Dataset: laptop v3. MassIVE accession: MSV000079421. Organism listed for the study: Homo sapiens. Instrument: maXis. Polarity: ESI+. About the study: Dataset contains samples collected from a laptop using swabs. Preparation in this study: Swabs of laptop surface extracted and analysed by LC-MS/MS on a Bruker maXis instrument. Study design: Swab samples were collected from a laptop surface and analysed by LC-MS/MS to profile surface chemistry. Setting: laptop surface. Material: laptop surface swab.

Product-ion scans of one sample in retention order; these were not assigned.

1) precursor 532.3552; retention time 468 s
-----
532.3549 100
530.4323 8
530.3779 9
529.4669 12
529.3893 12
517.3298 9
469.8105 10
451.7972 11
430.9091 11
374.2134 7
359.1765 11
308.2155 9
305.1232 9
294.9484 9
292.9028 10
265.9780 8
251.8238 8
249.1110 9
239.9350 7
237.1462 9
226.9498 21
218.9192 10
197.8946 9
196.9753 9
191.0618 9
167.0135 10
162.9397 7
158.9661 10
-----

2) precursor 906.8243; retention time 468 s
-----
903.1299 14
902.6350 13
902.1356 20
837.2885 15
770.8652 12
634.8735 19
597.8551 12
595.3488 12
503.8893 13
498.9201 12
453.9089 12
430.9140 46
389.8688 12
362.9234 27
352.8318 12
329.2621 11
329.2369 12
294.9404 19
280.8956 14
265.9601 15
254.8846 12
249.1769 13
249.1549 12
249.1047 12
226.9516 100
200.9440 12
166.0948 13
158.9647 41
-----

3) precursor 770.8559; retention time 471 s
-----
625.7174 12
509.2916 12
502.8676 12
465.2056 11
459.1563 10
436.9706 10
430.9138 21
420.1628 10
409.7645 10
398.8527 11
364.8822 19
362.9299 32
352.9028 10
308.9142 9
297.0765 11
294.9382 19
287.0548 11
252.8799 9
226.9523 100
216.9231 16
199.2565 14
197.9702 9
194.9988 11
189.0632 10
184.8920 11
158.9629 39
156.9418 9
129.9885 10
-----

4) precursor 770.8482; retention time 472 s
-----
744.6619 12
731.8081 14
726.3849 12
724.8154 14
657.0606 11
634.8685 17
625.9314 12
566.8837 14
502.0208 12
499.9377 12
498.8970 13
465.2228 12
432.9272 11
430.9069 24
389.7904 16
362.9296 41
328.4004 11
265.9606 17
255.7839 13
252.8916 17
229.0945 13
227.9597 20
226.9533 100
226.2261 14
197.8863 12
158.9670 28
146.8434 16
109.9074 12
-----

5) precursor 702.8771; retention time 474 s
-----
701.0135 12
700.7025 13
575.3925 13
567.7524 12
430.9126 64
402.9219 13
401.9286 12
384.9879 12
367.0163 12
366.1863 15
366.0569 14
365.1323 18
363.9317 18
362.9287 85
320.8673 17
317.1044 15
294.9358 24
265.9626 12
227.9540 21
226.9510 100
226.8127 15
225.2580 15
213.9896 16
191.0673 12
187.2329 13
161.1525 15
158.9646 29
130.0057 14
-----

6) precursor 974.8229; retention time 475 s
-----
971.7312 14
949.6349 15
847.5331 13
823.8262 13
643.8688 13
634.8833 13
541.9860 14
498.9075 14
444.0825 14
431.8972 14
430.9086 29
428.8857 15
366.9057 17
362.9245 19
359.8814 14
321.8814 18
315.1917 13
272.8912 13
265.9655 20
263.1606 13
261.9780 22
226.9531 100
219.0692 17
216.9171 15
202.9960 13
159.9707 13
158.9674 36
158.9211 15
-----

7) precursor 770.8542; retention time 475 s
-----
769.1985 9
738.9366 9
730.7214 10
702.4614 9
634.8934 10
566.8925 11
498.8950 10
437.2282 9
434.2354 12
430.9122 47
430.4809 10
420.9212 10
415.2977 10
401.9580 12
363.9565 11
362.9284 45
353.0894 11
332.2384 9
325.2725 9
323.0420 10
322.1990 14
294.9417 18
227.9502 9
226.9517 100
208.9406 10
189.9583 9
158.9652 26
129.9830 10
-----

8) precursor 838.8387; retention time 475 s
-----
820.5362 11
810.1450 13
773.8493 12
772.8539 12
703.8495 12
703.4896 12
702.9053 24
634.8796 17
605.9144 12
595.0575 15
566.8825 20
498.8963 31
431.9194 26
430.9147 91
426.8372 13
402.3392 11
368.9426 12
362.9250 78
361.0707 14
339.0292 12
318.6785 12
265.9643 19
237.7836 15
227.9579 12
226.9525 100
158.9673 14
129.9875 12
105.1382 11
-----

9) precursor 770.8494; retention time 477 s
-----
744.5089 13
728.7657 11
716.9767 12
705.5267 13
585.4816 12
498.9059 13
493.9086 12
364.8972 13
362.9228 42
326.8667 13
321.1432 16
296.9872 12
294.9339 17
283.0592 15
282.9555 16
263.0154 13
261.9973 11
258.9899 12
252.8753 14
226.9506 100
195.0031 13
189.0166 12
159.9681 13
158.9638 66
142.9393 11
135.9514 11
90.9809 14
90.8823 11
-----

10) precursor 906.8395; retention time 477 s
-----
905.2949 11
903.6318 10
903.1398 17
902.6223 14
835.5453 14
567.0320 10
566.8829 13
494.9742 10
430.9884 9
430.9077 15
405.9409 12
404.9559 10
364.9503 12
362.9776 12
362.9280 43
359.8813 9
294.9500 10
294.8799 11
293.1341 10
268.9927 18
265.9681 20
250.8873 9
226.9526 100
221.9779 11
211.7611 13
197.9756 10
158.9638 43
95.8878 9
-----

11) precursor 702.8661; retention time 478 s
-----
700.4630 7
682.8198 8
648.4329 8
635.8753 8
535.7629 10
530.4552 7
498.8750 7
431.9220 7
430.9140 25
415.2690 7
401.9461 12
365.1361 10
363.9404 12
363.9100 9
362.9612 8
362.9254 41
294.9346 17
267.9141 8
265.9644 7
259.0955 7
252.8739 8
228.9539 12
226.9499 100
181.0748 8
158.9657 19
129.0347 10
104.9995 8
103.0221 8
-----

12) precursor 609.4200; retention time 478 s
-----
609.4182 100
604.7936 17
532.1557 20
455.1718 13
400.7449 16
371.1419 14
337.0911 13
336.9310 13
320.8666 17
283.2733 15
279.1616 15
270.9727 12
269.9458 14
268.9371 15
267.1595 17
266.9721 17
265.9769 12
265.9506 15
256.9465 14
243.9371 14
227.9579 16
226.9473 23
200.9779 17
200.9582 46
197.9704 24
163.9768 13
134.9991 19
129.9915 18
-----

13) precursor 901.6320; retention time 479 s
-----
901.6324 100
900.1024 16
899.8399 13
741.8904 13
702.8693 20
692.8279 13
640.0793 15
601.1968 16
581.9213 13
577.8987 14
566.8870 25
540.9258 13
528.9951 14
508.9230 14
498.8931 22
483.3674 14
482.9346 13
430.9153 43
422.9468 15
401.9529 13
362.9299 50
351.0593 15
266.9677 14
265.9592 36
226.9506 48
210.9747 18
208.2396 13
158.9639 17
-----

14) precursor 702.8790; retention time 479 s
-----
700.4542 13
672.2191 12
671.4665 11
456.8406 13
434.4422 16
375.2908 12
372.9676 12
362.9337 45
359.8849 12
334.2056 14
325.1180 14
320.8936 14
301.2068 14
294.9426 24
252.8744 15
241.9565 11
229.0099 13
227.9615 13
226.9861 23
226.9502 100
217.0107 12
191.0643 11
185.8936 16
176.2294 15
162.9344 12
158.9645 85
155.9070 16
79.0003 12
-----

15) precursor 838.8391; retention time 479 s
-----
685.5453 15
670.4724 15
637.8977 14
635.8652 17
634.8738 20
566.8914 59
498.9015 60
469.9091 17
465.2136 17
437.1987 14
432.9175 16
430.9733 14
430.9158 87
391.8931 15
363.9311 16
362.9250 100
353.0630 15
335.9857 17
329.7780 15
265.9587 22
227.9549 15
226.9520 94
221.9630 17
219.1044 15
217.0810 19
203.0553 14
177.0302 16
159.9655 15
-----

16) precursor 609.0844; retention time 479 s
-----
609.0862 100
603.8940 11
585.8134 9
574.4047 12
564.5295 8
495.2616 8
440.1434 8
434.0734 7
401.9161 7
391.3304 7
347.8957 9
336.9380 14
320.8829 8
292.9672 8
284.2816 8
266.9643 7
265.9617 9
231.1939 9
226.9472 23
218.9219 7
216.9286 8
200.9505 11
158.9786 19
158.9485 7
137.9504 8
135.0000 8
129.9890 10
90.0198 9
-----

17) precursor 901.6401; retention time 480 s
-----
898.6528 31
702.8632 32
701.8124 20
634.8805 42
617.3281 22
595.8477 21
571.3393 21
566.8831 27
556.9526 23
507.2688 21
505.3313 23
498.9028 63
495.8448 22
489.8946 22
447.8951 23
430.9146 100
421.9290 23
372.9559 23
362.9288 61
355.0122 21
327.0354 23
306.9072 21
304.9837 20
240.1287 25
226.9490 98
216.9212 23
151.9080 31
129.9919 23
-----

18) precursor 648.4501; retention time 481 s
-----
648.4472 100
646.5020 30
645.4908 73
639.7772 19
632.6247 25
632.3646 23
620.3804 19
604.4754 19
593.8010 20
461.0964 20
455.3073 23
449.9218 18
444.8659 19
362.9179 26
334.2564 21
323.3168 19
309.9960 24
307.1895 20
307.0083 21
274.2031 20
265.9651 33
227.9548 22
226.9507 37
214.9998 18
200.9578 19
175.1513 23
162.9445 18
158.9669 18
-----

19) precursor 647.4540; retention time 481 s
-----
645.5823 18
645.4857 100
618.8013 22
608.0742 24
601.0042 19
546.4620 20
520.9848 20
485.8230 19
473.2903 33
466.8232 21
465.3506 20
390.3041 21
335.2133 18
331.9626 18
315.1980 20
305.1713 20
304.9803 19
265.9619 24
264.9343 20
259.8737 18
243.9395 22
237.9734 19
226.9529 65
226.9231 18
200.9590 23
158.9620 28
151.9717 26
129.9896 24
-----

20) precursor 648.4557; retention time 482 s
-----
648.4479 100
646.7684 26
646.4952 27
645.5032 28
645.4188 19
643.3441 17
582.8912 17
577.4786 16
562.3633 18
548.4774 19
537.9058 17
488.8658 16
447.8926 30
401.2111 18
375.9238 16
333.2105 17
310.9130 17
308.8057 16
298.2772 20
293.0865 22
248.2548 18
227.9521 18
226.9503 38
198.9786 16
189.0467 17
165.0737 16
158.9612 23
107.9647 16
-----

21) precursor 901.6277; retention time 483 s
-----
901.6309 100
899.7014 9
830.5458 8
749.4929 8
747.6485 9
702.8504 9
693.4091 10
669.1652 8
657.8705 8
644.2822 8
616.4542 8
498.9084 12
431.9184 8
430.9274 27
411.2950 10
404.9717 8
362.9258 23
352.9081 11
331.7273 8
304.9728 11
294.9489 15
265.9609 14
243.9309 8
243.1768 9
229.0762 9
226.9506 34
197.9728 11
158.9647 13
-----

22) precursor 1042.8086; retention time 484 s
-----
959.7416 8
767.4670 8
702.8562 13
635.8602 8
634.8705 11
566.8964 9
563.8541 9
498.9022 13
469.9652 12
469.9258 9
430.9075 25
362.9290 12
352.8388 8
301.9009 8
299.0089 8
291.0472 8
265.9565 20
257.8677 10
256.9692 8
253.8884 9
238.9654 9
227.9519 17
226.9524 100
221.9808 10
219.1103 9
216.9316 9
195.0985 9
158.9652 26
-----

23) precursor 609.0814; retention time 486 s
-----
609.0820 100
607.4409 22
606.6872 11
605.7183 11
605.4664 16
591.8066 12
583.7794 12
511.8973 16
470.9357 11
421.8680 11
407.1758 11
379.9280 12
352.8464 12
336.9196 22
301.0378 12
294.9447 13
293.1340 13
270.9739 20
266.9613 14
265.9563 26
264.9215 11
237.1981 11
228.8716 13
226.9545 40
203.0638 13
200.9541 26
134.9997 11
129.9866 49
-----

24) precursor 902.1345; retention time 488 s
-----
902.1309 100
899.7445 16
894.5571 12
877.4507 12
816.8205 14
770.8584 14
764.9959 15
671.1166 13
634.8648 53
631.8458 12
566.8878 22
564.9027 12
498.8970 20
464.8665 13
430.9166 53
411.0856 12
408.9917 13
378.7778 12
362.9254 25
356.9373 13
352.8727 12
312.3030 12
305.9920 12
270.9826 15
265.9622 28
248.0574 15
226.9522 46
158.9656 21
-----

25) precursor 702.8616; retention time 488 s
-----
688.4385 12
672.9673 15
649.1120 12
647.4361 15
637.4562 12
573.3809 12
566.8893 19
564.8937 17
563.8450 14
498.9079 12
430.9967 12
430.9595 14
430.9121 33
396.9524 16
365.1264 15
362.9257 37
337.1083 14
294.9418 19
283.1496 15
265.9620 16
255.9173 12
226.9511 100
216.9209 15
199.8801 11
161.0338 11
158.9642 40
146.0540 16
136.1347 16
-----

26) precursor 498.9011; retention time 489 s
-----
497.3829 6
496.4708 5
496.3202 8
484.2775 6
441.3335 5
441.2917 7
429.3016 5
391.2677 5
365.1429 10
364.0013 5
362.9346 10
323.9933 7
304.9355 5
272.8944 5
265.9616 6
252.8795 6
227.9574 7
226.9530 100
193.0486 9
184.8852 5
177.9311 5
159.9656 5
158.9862 6
158.9639 41
136.9154 9
128.9536 9
112.0736 6
90.9809 9
-----

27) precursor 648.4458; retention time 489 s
-----
648.4480 100
646.5131 23
646.4407 26
645.0854 22
644.4406 21
620.2077 18
613.4465 19
587.5089 17
583.2032 22
554.8387 18
448.9020 20
416.2748 20
402.9815 20
387.8060 23
376.9263 19
356.1638 18
294.9346 32
288.9305 17
269.8740 17
251.2402 20
243.0994 19
226.9678 37
226.9476 85
212.9841 22
200.9687 20
158.9639 32
135.0047 17
83.8721 20
-----

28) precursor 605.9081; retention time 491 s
-----
603.3955 29
566.8892 27
502.3850 31
471.0129 27
469.9222 50
430.9093 27
371.1760 29
362.9430 32
362.9164 48
355.0570 27
337.1174 27
336.9245 43
317.9081 29
305.9776 27
265.9597 100
243.9245 34
243.0959 28
238.9283 35
226.9484 45
200.9557 29
197.9788 31
168.0015 35
158.9644 51
147.1230 33
131.9216 28
129.9881 59
128.9532 30
106.9708 32
-----

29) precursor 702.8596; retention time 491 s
-----
701.1011 8
700.4957 8
671.4655 9
537.1580 7
536.8262 8
524.8407 7
498.9218 10
469.9303 7
461.0193 9
430.9103 30
430.8516 9
421.9410 8
403.0328 7
365.1354 13
362.9277 33
352.8908 7
349.3398 8
324.2291 7
294.9819 8
264.9309 10
254.9825 8
252.8847 8
252.1232 7
249.9995 9
226.9517 100
226.8994 8
158.9623 33
123.1225 8
-----

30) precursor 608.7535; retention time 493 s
-----
608.7540 100
606.4168 21
605.8797 20
483.1707 16
476.1935 22
469.9162 19
447.3568 18
413.2776 18
401.9465 20
401.1710 16
341.0898 16
340.0512 16
337.1180 22
329.2401 16
320.8652 21
294.9446 18
270.9726 19
265.9610 78
236.9776 20
226.9474 59
200.9566 44
198.9785 18
197.9732 24
184.8945 18
168.0120 16
158.9686 29
155.1556 18
114.0909 19
-----

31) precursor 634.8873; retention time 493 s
-----
633.3755 9
632.5900 9
632.4280 11
631.5234 9
610.4011 9
609.4140 12
609.0900 10
608.7518 13
568.0266 9
502.8626 9
498.9002 10
489.0677 9
464.4076 8
433.9201 9
430.9128 31
401.9418 9
362.9247 35
337.1057 8
294.9519 21
293.1680 10
285.1107 9
252.8679 11
227.9626 14
226.9519 100
184.8891 11
158.9629 44
149.0928 13
57.9670 10
-----

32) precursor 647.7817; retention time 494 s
-----
647.7784 100
646.1154 21
645.4591 14
644.1661 15
642.5772 20
624.0911 14
618.9253 15
616.9381 19
468.3672 14
440.9448 23
431.9465 17
414.2686 17
401.9334 16
362.9206 15
358.8746 15
351.2009 14
312.0042 16
305.0047 14
304.9666 15
242.9226 13
236.9776 14
232.8993 14
227.9549 25
226.9547 67
197.9769 19
190.9241 15
158.9687 15
129.9851 14
-----

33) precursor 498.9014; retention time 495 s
-----
497.3615 8
497.2953 8
496.3025 8
457.3214 8
445.3489 9
415.3017 8
398.8208 7
362.9587 7
336.8102 10
295.1601 7
291.9709 8
270.9172 9
265.9640 10
252.8774 10
230.9824 7
228.9529 9
227.9620 11
226.9515 100
217.1778 10
174.0689 9
159.9883 11
159.9677 11
158.9630 89
135.0995 11
129.9840 14
125.0430 13
98.1246 10
54.9122 11
-----

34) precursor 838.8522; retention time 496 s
-----
803.8687 11
770.0921 11
702.8583 13
634.8790 15
566.8855 18
529.5353 12
498.8996 16
469.9360 13
464.8752 9
456.8622 11
430.9149 83
415.8124 13
389.3270 10
366.1475 9
365.1366 12
362.9272 57
353.0612 10
351.7268 11
333.9442 9
309.0259 11
306.8969 9
286.6841 9
279.1983 11
265.9583 11
226.9530 100
218.9162 10
158.9637 16
90.9752 9
-----

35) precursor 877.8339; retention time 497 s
-----
875.3311 16
797.8075 14
673.8917 19
637.7974 14
634.9380 15
634.9003 14
606.9718 15
605.9175 26
605.8984 16
595.1493 15
537.9008 15
470.9288 20
469.9253 30
430.9151 32
402.9454 22
401.9403 21
379.7342 15
363.9328 16
362.9276 33
333.9331 17
307.1583 17
300.3068 17
283.2633 14
272.1918 14
265.9614 42
226.9505 100
134.9978 22
120.0461 16
-----

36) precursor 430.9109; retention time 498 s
-----
429.3796 7
429.3152 16
429.2705 11
428.7576 14
428.4159 8
428.3294 8
428.2183 13
401.1072 14
365.1287 9
322.2523 10
321.1359 7
319.1576 12
312.2917 10
311.3005 9
290.9386 10
279.1250 14
262.1452 10
256.0125 10
243.0930 12
227.9609 10
226.9523 69
213.2423 8
197.1931 13
193.0015 12
184.8918 9
182.8210 10
158.9638 100
91.8669 11
-----

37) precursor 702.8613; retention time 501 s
-----
701.0125 15
700.6635 7
699.5743 6
684.2275 7
683.4526 6
665.9528 9
498.9045 9
462.8739 7
431.0122 7
430.9166 35
411.3629 6
410.7017 7
396.1358 7
365.1405 9
362.9277 28
352.8943 8
319.8929 6
311.7508 9
294.9375 15
265.9629 18
227.9585 6
226.9512 100
226.1686 6
223.9967 6
159.9778 6
158.9635 27
121.1312 6
113.1305 6
-----

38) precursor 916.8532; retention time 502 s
-----
870.8577 42
830.9053 36
774.9983 40
754.2299 37
702.8496 38
644.8945 35
634.2204 38
605.9099 60
604.0835 38
566.8650 43
548.0196 38
508.9294 68
498.9007 35
447.9156 36
440.9638 69
430.9152 57
401.9297 43
376.8404 37
375.9218 40
362.9268 63
359.8654 43
358.0042 36
315.1023 39
265.9609 62
226.9499 100
204.1871 37
197.9787 37
141.9919 42
-----

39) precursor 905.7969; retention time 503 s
-----
903.1405 21
902.6362 20
902.1324 57
901.6196 24
825.0231 14
663.8657 22
634.8602 32
566.8860 52
557.1161 16
533.0771 14
513.0262 14
499.9583 14
498.9629 17
498.9052 44
479.9580 13
469.9195 20
431.9193 13
430.9790 16
430.9128 56
408.9464 14
401.9409 24
364.9571 18
362.9281 23
317.2026 13
294.9328 21
265.9637 17
226.9518 100
158.9611 20
-----

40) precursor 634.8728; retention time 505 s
-----
610.0634 12
609.4446 17
609.0912 15
604.9268 10
585.7472 10
562.8829 9
498.9153 9
453.1766 9
438.9561 10
434.7913 9
434.0080 10
432.9646 9
431.9166 11
430.9132 23
366.9099 9
364.9319 10
362.9305 23
336.9420 9
297.1487 10
294.9326 29
265.9615 18
227.9507 25
226.9507 100
198.2530 11
159.9608 12
158.9627 42
129.9872 9
90.9792 11
-----

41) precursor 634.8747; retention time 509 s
-----
633.3250 9
631.5997 8
609.8063 9
609.0896 20
556.8117 10
515.1459 9
500.9332 7
430.9074 20
411.8394 9
402.9211 9
393.9071 10
389.0126 8
362.9772 9
362.9269 19
352.2458 8
347.3060 9
339.0580 7
294.9395 13
265.9604 26
226.9501 100
216.9256 8
184.1462 8
161.0159 8
160.9734 10
158.9635 48
156.9515 8
149.0223 8
92.0823 10
-----

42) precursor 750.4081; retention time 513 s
-----
729.8142 7
712.3898 15
711.3817 24
710.3849 19
709.3809 100
705.5015 9
696.3618 9
695.3517 7
694.3539 11
693.3369 25
557.1888 7
515.3325 7
488.2116 8
487.1904 7
441.2900 7
425.2616 7
387.2027 11
335.0612 7
331.1479 10
317.0587 7
278.2094 7
265.9594 7
240.0338 7
226.9237 7
158.9721 11
154.9677 8
150.9980 7
147.1087 7
-----

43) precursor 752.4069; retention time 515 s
-----
749.5101 9
715.5455 10
712.3792 26
711.4680 8
711.3843 83
710.3856 58
709.3802 100
696.3495 14
695.3403 11
694.3514 9
693.3557 41
632.4257 15
545.3431 8
524.2361 10
515.8738 10
488.2375 8
441.2920 9
426.2418 8
393.2805 8
387.2138 18
331.1487 12
271.1006 11
252.8789 8
226.9550 13
219.0864 9
205.1835 8
93.9756 8
90.9752 10
-----

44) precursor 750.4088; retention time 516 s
-----
746.5344 7
713.3792 9
712.3844 27
711.3746 74
710.3865 52
709.3815 100
696.3513 8
694.4674 6
694.3551 9
693.3535 25
686.4341 9
685.4374 10
677.3097 6
555.4429 6
506.1904 6
487.1823 11
471.1515 9
448.1480 6
431.1168 7
388.2094 9
387.2050 13
333.0620 6
331.1489 8
272.0146 6
265.9603 8
226.9557 15
197.9808 6
133.1029 9
-----

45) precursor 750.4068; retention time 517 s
-----
713.3972 6
712.3828 24
711.3797 49
710.4915 5
710.3807 39
709.6163 5
709.3786 100
695.3459 18
694.3452 9
693.3481 22
686.4320 6
685.4288 13
653.3071 7
489.1774 9
487.1831 7
471.1449 8
441.3027 5
431.1285 5
387.2113 8
331.1476 10
317.0535 6
316.0564 5
315.0574 8
299.0234 5
265.9609 5
219.0885 5
158.9665 9
147.1114 5
-----

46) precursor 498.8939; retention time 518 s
-----
496.4881 7
496.3314 6
466.8234 7
458.0144 6
455.3372 6
435.2466 6
431.2854 6
391.1769 7
373.1865 7
371.1500 6
362.9246 11
320.1104 6
295.0021 8
294.9275 5
292.9944 6
283.2632 8
277.1037 9
228.9527 6
226.9521 100
217.0868 8
184.8810 7
159.9680 8
158.9896 11
158.9642 89
151.9693 9
129.9851 8
93.1100 6
90.9808 8
-----

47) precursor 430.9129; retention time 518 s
-----
429.3204 12
429.2395 11
429.1766 11
428.3624 10
428.3034 11
389.9822 14
388.2053 11
383.2569 9
366.1553 12
366.1287 14
365.1345 10
361.2253 10
311.2991 21
297.0727 12
280.1259 10
229.0009 12
227.1989 8
226.9526 100
226.8813 15
200.9525 15
184.8837 8
160.9678 11
158.9645 89
158.9284 12
155.8474 13
127.9166 12
121.9447 13
90.9808 10
-----

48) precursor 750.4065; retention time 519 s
-----
712.3823 20
711.3788 61
710.3845 62
709.3787 100
696.3480 7
695.3452 21
694.3539 11
693.3438 23
685.4313 11
679.3209 6
677.3199 6
637.2968 6
631.4222 8
521.2147 6
507.2239 6
491.1816 6
490.1867 7
488.1779 6
487.1916 8
473.1544 6
471.1538 11
393.8952 7
387.2077 10
347.1244 7
331.1478 12
315.0554 7
209.1321 6
129.9888 7
-----

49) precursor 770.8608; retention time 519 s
-----
768.5298 10
767.9017 8
767.0754 9
766.6101 13
758.7321 9
744.4324 10
672.4249 9
634.8738 11
568.1542 9
566.8981 19
554.4024 11
502.8800 9
498.8922 21
441.9389 9
431.9172 28
430.9128 53
427.8628 9
401.9300 12
386.8780 11
362.9256 62
294.9864 10
294.9351 24
265.9638 27
259.0920 9
253.2960 12
226.9509 100
158.9642 14
129.9867 15
-----

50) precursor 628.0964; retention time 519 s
-----
628.0997 100
625.2885 11
593.9349 14
593.4375 12
585.3992 10
545.0031 12
430.9053 10
406.9547 10
365.1323 9
357.1398 11
341.3871 10
341.3136 10
338.9042 9
328.1367 9
291.8916 11
261.0772 10
233.0688 11
226.9536 19
217.0779 10
162.9419 14
158.9653 11
148.9325 10
137.0641 12
122.1160 10
-----

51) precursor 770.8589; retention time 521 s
-----
769.2703 10
769.0345 19
768.1810 13
744.5694 9
705.2313 11
704.1386 8
689.4619 9
685.5669 10
636.1468 10
632.4578 10
566.8923 34
508.9416 9
498.8989 19
474.0744 8
430.9138 53
413.2740 9
363.9419 8
363.0498 8
362.9271 57
294.9373 19
265.9653 12
239.9596 8
228.9632 9
227.9528 10
226.9526 100
158.9621 33
129.9858 17
90.9771 14
-----
